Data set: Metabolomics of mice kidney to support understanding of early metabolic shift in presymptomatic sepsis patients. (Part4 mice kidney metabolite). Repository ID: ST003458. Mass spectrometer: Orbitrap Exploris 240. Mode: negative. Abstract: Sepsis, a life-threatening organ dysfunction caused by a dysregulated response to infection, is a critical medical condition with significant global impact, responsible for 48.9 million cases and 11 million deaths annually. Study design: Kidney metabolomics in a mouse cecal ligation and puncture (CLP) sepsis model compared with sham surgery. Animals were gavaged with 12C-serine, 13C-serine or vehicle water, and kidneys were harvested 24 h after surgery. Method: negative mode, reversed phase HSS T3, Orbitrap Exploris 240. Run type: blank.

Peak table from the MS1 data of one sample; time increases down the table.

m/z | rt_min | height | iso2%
464.164 | 9.89 | 2.3e4 | -
688.752 | 9.90 | 4.4e4 | -
239.870 | 9.90 | 3.4e4 | -
747.691 | 9.90 | 3.3e4 | -
141.936 | 9.90 | 3.2e4 | -
203.844 | 9.90 | 3.0e4 | -
325.907 | 9.90 | 2.9e4 | -
650.868 | 9.90 | 2.6e4 | -
171.879 | 9.91 | 4.1e4 | -
302.874 | 9.91 | 3.7e4 | -
660.709 | 9.92 | 1.1e5 | -
202.929 | 9.92 | 9.5e4 | -
500.784 | 9.92 | 9.5e4 | -
207.931 | 9.92 | 9.4e4 | -
307.893 | 9.92 | 8.5e4 | -
171.932 | 9.92 | 8.1e4 | -
100.929 | 9.92 | 7.5e4 | -
117.929 | 9.92 | 7.4e4 | -
147.935 | 9.92 | 6.4e4 | -
678.795 | 9.92 | 5.8e4 | -
304.915 | 9.92 | 5.8e4 | -
100.926 | 9.92 | 5.2e4 | -
89.941 | 9.92 | 5.0e4 | -
654.721 | 9.92 | 4.9e4 | -
237.824 | 9.92 | 4.7e4 | -
482.811 | 9.92 | 4.6e4 | -
175.925 | 9.92 | 4.5e4 | -
369.877 | 9.92 | 3.9e4 | -
159.947 | 9.92 | 3.8e4 | -
227.901 | 9.92 | 3.4e4 | -
305.860 | 9.92 | 3.0e4 | -
167.924 | 9.92 | 2.6e4 | -
173.955 | 9.92 | 2.3e4 | -
321.872 | 9.93 | 2.8e4 | -
83.952 | 9.94 | 4.7e4 | -
301.815 | 9.94 | 4.4e4 | -
201.957 | 9.94 | 4.2e4 | -
311.843 | 9.94 | 3.8e4 | -
215.846 | 9.94 | 3.5e4 | -
493.819 | 9.94 | 2.9e4 | -
243.809 | 9.94 | 2.6e4 | -
185.911 | 9.96 | 3.6e4 | -
92.920 | 9.96 | 3.1e4 | -
129.940 | 9.96 | 2.9e4 | -
498.850 | 9.96 | 2.6e4 | -
146.927 | 9.96 | 2.5e4 | -
325.833 | 9.97 | 2.9e4 | -
550.799 | 9.98 | 4.0e4 | -
594.837 | 9.98 | 3.2e4 | -
187.861 | 9.98 | 2.7e4 | -
475.175 | 9.99 | 6.5e4 | -
585.981 | 9.99 | 4.4e4 | -
544.819 | 9.99 | 4.3e4 | -
424.178 | 9.99 | 3.5e4 | -
110.976 | 9.99 | 3.5e4 | -
553.118 | 9.99 | 3.5e4 | -
287.835 | 9.99 | 3.5e4 | -
265.148 | 9.99 | 3.2e4 | -
619.016 | 10.00 | 4.9e4 | -
624.755 | 10.00 | 4.1e4 | -
216.870 | 10.00 | 3.4e4 | -
203.074 | 10.00 | 3.2e4 | -
195.855 | 10.01 | 3.1e4 | -
310.857 | 10.01 | 3.0e4 | -
520.910 | 10.02 | 4.9e4 | -
210.884 | 10.02 | 3.8e4 | -
525.772 | 10.02 | 3.4e4 | -
164.836 | 10.02 | 3.3e4 | -
160.893 | 10.02 | 3.2e4 | -
128.950 | 10.02 | 3.1e4 | -
334.907 | 10.03 | 3.5e4 | -
793.690 | 10.03 | 2.6e4 | -
738.767 | 10.03 | 2.5e4 | -
178.911 | 10.04 | 3.9e4 | -
209.919 | 10.04 | 3.8e4 | -
149.004 | 10.04 | 3.1e4 | -
257.920 | 10.04 | 2.8e4 | -
75.009 | 10.04 | 2.7e4 | -
390.098 | 10.05 | 7.5e4 | -
320.067 | 10.05 | 5.4e4 | -
380.070 | 10.05 | 3.8e4 | -
212.882 | 10.05 | 3.4e4 | -
172.909 | 10.05 | 3.2e4 | -
89.941 | 10.06 | 3.5e4 | -
421.843 | 10.06 | 3.3e4 | -
518.831 | 10.06 | 3.2e4 | -
357.922 | 10.08 | 4.0e4 | -
157.863 | 10.08 | 3.8e4 | -
594.837 | 10.08 | 3.7e4 | -
384.874 | 10.08 | 3.2e4 | -
136.863 | 10.08 | 3.2e4 | -
678.796 | 10.09 | 3.6e4 | -
327.906 | 10.09 | 3.1e4 | -
215.922 | 10.10 | 3.8e4 | -
583.811 | 10.10 | 3.6e4 | -
538.801 | 10.10 | 2.3e4 | -
231.871 | 10.11 | 4.1e4 | -
660.709 | 10.11 | 3.8e4 | -
155.866 | 10.11 | 3.8e4 | -
290.890 | 10.11 | 3.1e4 | -
